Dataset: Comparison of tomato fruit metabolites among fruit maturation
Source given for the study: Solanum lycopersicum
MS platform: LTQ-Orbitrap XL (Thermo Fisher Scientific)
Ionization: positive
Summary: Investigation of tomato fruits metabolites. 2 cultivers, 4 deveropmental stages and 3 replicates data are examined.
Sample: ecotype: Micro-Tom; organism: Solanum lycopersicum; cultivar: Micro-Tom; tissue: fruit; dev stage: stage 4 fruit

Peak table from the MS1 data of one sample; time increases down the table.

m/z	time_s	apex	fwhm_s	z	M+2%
374.145	596	1.4e5	14	1	-
195.065	596	1.3e5	14	-	-
359.134	596	9.5e4	14	1	-
179.070	596	7.2e4	28	-	-
129.055	596	4.7e4	30	-	-
381.115	596	4.6e4	12	-	-
319.151	598	3.4e5	14	1	-
404.191	598	5.9e4	20	-	-
600.286	598	4.6e4	16	-	-
289.165	598	3.8e4	28	-	-
195.088	599	2.7e5	43	-	-
171.149	599	2.5e5	1134	-	-
167.013	599	5.5e4	15	-	-
158.961	599	4.3e4	21	-	-
307.092	601	6.4e4	13	-	-
582.239	601	4.1e4	13	-	-
530.281	603	6.1e4	13	-	-
516.229	605	8.9e4	13	-	-
327.107	605	8.1e4	14	-	-
984.356	607	3.5e5	11	1	16
165.055	607	1.0e5	14	-	-
258.170	607	8.1e4	14	-	-
191.070	607	7.7e4	11	-	-
388.160	607	6.6e4	13	-	-
280.995	607	6.0e4	16	-	-
344.134	607	5.8e4	14	-	-
408.223	607	4.9e4	14	-	-
191.039	607	3.8e4	10	-	-
180.087	609	2.9e5	14	1	6
204.087	609	2.3e5	14	-	-
130.050	609	2.1e5	14	-	-
143.034	609	1.9e5	16	-	-
230.102	609	1.2e5	14	-	-
194.081	609	1.1e5	14	-	-
161.044	609	9.6e4	14	-	-
238.071	609	7.7e4	30	-	-
254.102	609	7.0e4	12	-	-
200.044	609	6.5e4	10	-	-
189.127	609	6.2e4	14	-	-
212.092	609	6.1e4	14	-	-
